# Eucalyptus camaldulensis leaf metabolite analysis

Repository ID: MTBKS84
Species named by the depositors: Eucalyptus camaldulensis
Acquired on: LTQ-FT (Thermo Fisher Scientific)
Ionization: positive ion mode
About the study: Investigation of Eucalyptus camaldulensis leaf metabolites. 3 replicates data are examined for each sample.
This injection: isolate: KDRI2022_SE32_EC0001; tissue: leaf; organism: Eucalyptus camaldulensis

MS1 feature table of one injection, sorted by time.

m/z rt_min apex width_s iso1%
307.994 31.31 1.4e4 105 -
309.991 31.31 1.3e4 26 -
389.142 31.35 6.4e4 7 -
581.127 31.35 4.7e4 13 -
378.025 31.35 3.1e4 95 -
367.160 31.38 4.3e4 8 -
384.187 31.38 4.2e4 16 -
367.127 31.38 3.7e4 12 -
581.162 31.38 3.5e4 8 -
367.141 31.38 2.7e4 16 -
581.140 31.38 1.9e4 7 -
482.244 31.42 5.3e4 15 -
487.199 31.42 4.5e4 17 -
362.172 31.42 2.5e4 10 -
465.219 31.42 1.3e4 18 -
1123.650 31.42 1.1e4 14 -
461.202 31.45 4.7e4 10 -
271.188 31.45 1.7e4 43 -
1123.595 31.45 1.5e4 16 -
436.206 31.45 1.2e4 9 -
610.298 31.45 1.1e4 21 -
482.253 31.49 3.8e4 10 -
236.184 31.49 1.8e4 10 -
507.123 31.49 1.6e4 10 -
461.210 31.49 1.6e4 5 -
441.161 31.49 1.2e4 13 -
810.338 31.49 1.1e4 24 -
441.174 31.51 4.9e4 12 -
436.218 31.51 4.7e4 16 -
483.184 31.51 4.5e4 17 -
462.198 31.51 3.8e4 9 -
609.272 31.51 2.0e4 41 -
610.259 31.51 1.8e4 70 -
540.614 31.54 1.2e4 12 -
811.401 31.57 1.4e4 12 -
480.245 31.57 1.3e4 9 -
461.187 31.59 1.5e4 19 -
487.206 31.59 1.3e4 8 -
806.347 31.62 2.3e4 6 -
501.065 31.64 6.0e4 10 -
758.289 31.64 3.7e4 10 -
309.998 31.64 3.5e4 28 -
1102.704 31.64 1.1e4 21 -
610.212 31.64 1.0e4 32 -
763.244 31.67 4.9e4 10 42
625.214 31.67 1.8e4 21 -
311.995 31.67 1.7e4 54 -
758.249 31.67 1.7e4 9 -
455.086 31.67 1.5e4 7 -
741.263 31.69 3.7e4 10 -
236.184 31.69 2.5e4 13 -
469.355 31.69 1.8e4 27 -
266.584 31.69 1.2e4 11 -
404.229 31.69 1.1e4 12 -
388.150 31.71 5.9e4 14 16
369.118 31.71 5.1e4 10 -
393.105 31.71 4.2e4 14 18
376.028 31.71 3.5e4 99 -
434.143 31.71 2.5e4 12 -
329.159 31.71 1.9e4 4 -
643.225 31.71 1.8e4 26 -
307.997 31.71 1.3e4 23 -
353.124 31.74 2.8e4 17 -
623.232 31.74 2.8e4 11 -
593.222 31.74 2.6e4 9 -
618.277 31.74 2.5e4 9 -
759.293 31.74 1.4e4 12 -
409.183 31.74 1.3e4 15 -
869.310 31.76 4.3e4 8 -
891.273 31.76 2.8e4 9 -
891.238 31.76 2.7e4 7 44
886.282 31.76 2.7e4 10 35
699.287 31.76 2.7e4 8 -
376.034 31.76 2.1e4 14 -
521.156 31.76 1.7e4 10 -
886.317 31.76 1.7e4 7 -
347.175 31.76 1.2e4 7 -
1014.384 31.79 7.5e4 10 49
347.170 31.79 7.0e4 11 -
329.160 31.79 5.0e4 10 -
235.177 31.79 4.8e4 36 -
516.190 31.79 4.4e4 11 26
521.145 31.79 3.6e4 11 21
311.149 31.79 2.8e4 7 -
521.173 31.79 2.3e4 12 -
1107.458 31.79 2.2e4 10 -
516.218 31.79 2.2e4 9 55
499.182 31.79 1.8e4 14 -
329.152 31.79 1.2e4 7 -
456.244 31.83 6.4e4 10 -
461.199 31.83 6.3e4 10 -
439.218 31.83 5.2e4 12 -
465.103 31.83 4.8e4 10 -
657.080 31.83 1.8e4 14 -
347.162 31.83 1.4e4 10 -
441.168 31.86 3.1e4 16 -
811.258 31.86 2.0e4 13 -
612.210 31.86 1.7e4 32 -
270.099 31.86 1.6e4 13 -
441.160 31.90 7.3e4 13 14
419.184 31.90 6.4e4 18 -
1005.361 31.90 3.0e4 8 -
436.230 31.90 1.4e4 18 -
462.198 31.93 6.4e4 19 -
859.309 31.93 5.9e4 13 -
333.082 31.96 7.2e4 12 -
445.171 31.96 6.7e4 14 -
436.225 31.96 6.3e4 13 -
991.314 31.96 4.1e4 12 78
377.042 31.96 3.2e4 17 -
236.184 31.96 2.6e4 20 -
315.071 31.96 2.1e4 20 -
991.356 32.01 3.1e4 12 -
986.360 32.01 2.9e4 12 -
1123.592 32.01 2.1e4 22 42
309.998 32.09 3.8e4 35 -
378.031 32.09 1.4e4 64 -
659.096 32.12 4.1e4 12 -
377.042 32.12 4.0e4 12 -
378.025 32.12 2.8e4 50 -
271.188 32.12 1.7e4 19 -
469.354 32.12 1.6e4 59 -
659.112 32.18 2.0e4 13 -
601.095 32.21 7.3e4 9 18
395.132 32.21 4.0e4 11 -
569.221 32.21 2.3e4 9 -
1102.703 32.21 1.5e4 54 -
602.113 32.21 1.1e4 10 -
398.152 32.24 3.1e4 8 -
623.075 32.24 1.7e4 10 -
1041.289 32.28 1.4e4 8 -
859.309 32.31 6.9e4 10 48
397.139 32.31 6.8e4 12 17
856.351 32.31 5.5e4 8 79
859.341 32.31 5.4e4 10 60
1277.546 32.31 4.5e4 8 -
441.160 32.31 4.1e4 12 -
854.386 32.31 2.5e4 10 38
827.264 32.31 2.2e4 8 -
441.167 32.31 1.8e4 10 -
647.228 32.31 1.6e4 6 -
610.213 32.31 1.2e4 20 -
308.001 32.35 6.4e4 27 -
534.198 32.35 6.3e4 10 -
438.165 32.35 5.5e4 10 42
875.325 32.35 5.1e4 10 -
309.998 32.35 4.6e4 12 -
377.042 32.35 4.0e4 44 -
854.354 32.35 3.8e4 10 37
401.181 32.35 3.1e4 8 -
881.342 32.35 2.8e4 10 -
498.166 32.35 2.5e4 14 -
270.099 32.35 2.3e4 14 -
397.145 32.35 2.0e4 16 -
856.301 32.35 1.5e4 8 -
457.205 32.38 6.1e4 8 -
627.230 32.38 4.2e4 18 -
503.144 32.38 3.6e4 12 -
453.210 32.38 1.5e4 16 -
667.222 32.38 1.4e4 22 -
448.255 32.38 1.4e4 14 -
355.173 32.42 2.0e4 10 -
595.166 32.45 5.7e4 10 39
427.194 32.45 1.6e4 20 -
549.155 32.45 1.6e4 7 -
1081.341 32.45 1.4e4 10 -
329.160 32.45 1.1e4 12 -
485.200 32.48 7.0e4 12 22
376.028 32.48 2.7e4 19 -
617.149 32.48 2.1e4 10 -
271.188 32.48 1.8e4 21 -
645.240 32.48 1.2e4 18 -
841.353 32.51 3.8e4 9 68
381.090 32.51 3.0e4 9 -
663.124 32.51 2.5e4 11 -
641.144 32.51 2.2e4 11 -
463.218 32.51 2.0e4 12 -
659.182 32.51 1.7e4 9 -
470.224 32.51 1.7e4 9 -
475.179 32.51 1.4e4 9 -
658.214 32.54 1.9e4 10 38
623.162 32.54 1.6e4 10 -
663.170 32.57 1.7e4 12 -
439.158 32.57 1.1e4 9 -
433.205 32.61 4.2e4 11 -
541.190 32.61 3.9e4 12 -
428.250 32.61 3.3e4 11 -
519.208 32.61 3.1e4 10 -
499.216 32.61 1.1e4 7 -
507.185 32.66 1.8e4 12 -
433.244 32.66 1.8e4 6 -
455.226 32.66 1.2e4 6 -
657.110 32.69 1.8e4 8 -
382.029 32.69 1.4e4 21 -
811.924 32.69 1.3e4 21 -
811.375 32.69 1.2e4 17 -
821.408 32.69 1.1e4 14 -
540.245 32.71 3.4e4 12 -
545.200 32.71 2.2e4 10 -
371.197 32.71 2.1e4 13 -
